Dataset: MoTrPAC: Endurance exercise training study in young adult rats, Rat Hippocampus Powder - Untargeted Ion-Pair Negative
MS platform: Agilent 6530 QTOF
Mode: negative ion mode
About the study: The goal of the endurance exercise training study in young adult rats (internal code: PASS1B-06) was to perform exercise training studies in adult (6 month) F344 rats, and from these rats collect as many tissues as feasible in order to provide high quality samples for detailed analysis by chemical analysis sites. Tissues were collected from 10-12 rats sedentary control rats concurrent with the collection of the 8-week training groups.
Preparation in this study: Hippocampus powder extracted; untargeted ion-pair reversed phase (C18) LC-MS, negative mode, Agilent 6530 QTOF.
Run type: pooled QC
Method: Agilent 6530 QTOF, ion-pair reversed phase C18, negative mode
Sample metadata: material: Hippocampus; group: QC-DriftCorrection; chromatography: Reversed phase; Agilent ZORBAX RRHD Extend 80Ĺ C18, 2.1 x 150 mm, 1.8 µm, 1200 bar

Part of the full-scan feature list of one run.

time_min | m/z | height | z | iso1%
5.04 | 611.928 | 8.8e2 | - | -
5.09 | 134.895 | 1.0e3 | - | -
5.14 | 558.986 | 9.4e2 | - | -
5.19 | 742.147 | 1.2e3 | - | -
5.19 | 557.986 | 1.1e3 | - | -
5.19 | 566.962 | 9.5e2 | - | -
5.21 | 543.020 | 1.2e3 | - | -
5.22 | 891.112 | 2.4e3 | 1 | 41
5.22 | 544.979 | 1.8e3 | - | -
5.22 | 625.025 | 1.0e3 | - | -
5.22 | 929.061 | 9.4e2 | - | -
5.24 | 102.976 | 2.1e3 | - | -
5.24 | 913.096 | 1.2e3 | - | -
5.26 | 467.034 | 1.6e3 | - | -
5.26 | 579.968 | 1.2e3 | - | -
5.26 | 625.881 | 9.6e2 | - | -
5.26 | 580.976 | 9.3e2 | - | -
5.27 | 201.958 | 8.7e2 | - | -
5.29 | 558.992 | 1.2e3 | - | -
5.31 | 217.004 | 1.0e3 | - | -
5.31 | 529.924 | 8.9e2 | - | -
5.39 | 135.030 | 2.3e3 | - | -
5.39 | 333.059 | 1.6e3 | - | -
5.49 | 241.011 | 1.2e3 | - | -
5.49 | 210.044 | 9.9e2 | - | -
5.52 | 435.959 | 2.7e3 | - | -
5.52 | 595.935 | 2.2e3 | - | -
5.52 | 695.965 | 1.4e3 | - | -
5.52 | 417.947 | 1.4e3 | - | -
5.52 | 517.976 | 1.2e3 | - | -
5.52 | 449.973 | 1.2e3 | - | -
5.52 | 686.884 | 8.9e2 | - | -
5.52 | 590.901 | 8.8e2 | - | -
5.54 | 599.994 | 1.6e3 | - | -
5.54 | 569.065 | 1.3e3 | - | -
5.54 | 792.938 | 1.0e3 | - | -
5.56 | 547.084 | 4.0e3 | 1 | 21
5.56 | 465.064 | 2.8e3 | - | -
5.56 | 469.036 | 1.3e3 | - | -
5.57 | 499.967 | 1.6e3 | 1 | 40
5.57 | 628.884 | 1.5e3 | - | -
5.57 | 696.970 | 1.4e3 | - | -
5.57 | 483.075 | 1.2e3 | - | -
5.59 | 449.070 | 3.6e3 | 1 | 18
5.59 | 471.053 | 1.3e3 | - | -
5.62 | 596.944 | 2.5e3 | 1 | 50
5.62 | 632.909 | 1.2e3 | - | -
5.62 | 630.900 | 1.2e3 | - | -
5.64 | 796.976 | 9.6e2 | - | -
5.66 | 648.198 | 2.1e3 | 1 | 30
5.66 | 115.004 | 1.2e3 | - | -
5.66 | 895.983 | 1.2e3 | 1 | 72
5.66 | 561.007 | 8.9e2 | - | -
5.67 | 99.009 | 1.9e3 | - | -
5.67 | 351.057 | 1.1e3 | - | -
5.67 | 647.137 | 9.7e2 | - | -
5.69 | 129.020 | 3.0e3 | - | -
5.69 | 266.089 | 2.8e3 | 1 | 17
5.69 | 738.201 | 2.0e3 | 1 | 53
5.69 | 87.010 | 1.8e3 | - | -
5.69 | 645.120 | 1.2e3 | 1 | 56
5.69 | 141.017 | 1.1e3 | - | -
5.69 | 815.041 | 1.0e3 | 1 | 61
5.69 | 691.026 | 9.9e2 | - | -
5.71 | 512.029 | 1.0e3 | - | -
5.71 | 723.975 | 8.9e2 | 1 | 54
5.72 | 326.110 | 2.1e3 | - | -
5.72 | 112.989 | 1.5e3 | - | -
5.72 | 1109.302 | 1.1e3 | 1 | 73
5.72 | 668.101 | 9.8e2 | - | -
5.74 | 380.030 | 3.7e3 | 1 | 17
5.74 | 142.999 | 1.4e3 | - | -
5.74 | 462.033 | 1.3e3 | - | -
5.74 | 111.009 | 1.1e3 | - | -
5.76 | 511.028 | 3.9e3 | - | -
5.76 | 721.963 | 1.0e3 | - | -
5.77 | 422.927 | 1.6e3 | - | -
5.77 | 690.022 | 1.4e3 | - | -
5.77 | 516.008 | 9.8e2 | - | -
5.82 | 196.028 | 1.0e3 | - | -
5.82 | 982.988 | 9.7e2 | - | -
5.86 | 540.117 | 1.2e3 | - | -
5.87 | 518.136 | 3.7e3 | 1 | 26
5.87 | 87.010 | 2.9e3 | - | -
5.87 | 522.107 | 2.4e3 | - | -
5.87 | 147.030 | 2.0e3 | - | -
5.87 | 966.000 | 1.9e3 | 1 | 34
5.87 | 948.292 | 1.3e3 | - | -
5.87 | 535.027 | 1.1e3 | - | -
5.87 | 505.133 | 1.1e3 | - | -
5.89 | 639.186 | 3.3e3 | 1 | 36
5.89 | 1023.978 | 2.7e3 | 1 | 23
5.89 | 209.031 | 2.0e3 | - | -
5.89 | 738.164 | 1.3e3 | - | -
5.90 | 429.058 | 3.4e3 | - | -
5.90 | 102.976 | 2.1e3 | - | -
5.90 | 367.051 | 1.1e3 | - | -
5.92 | 1135.334 | 2.0e3 | 1 | 38
5.94 | 298.024 | 3.9e3 | - | -
5.94 | 722.989 | 3.7e3 | - | -
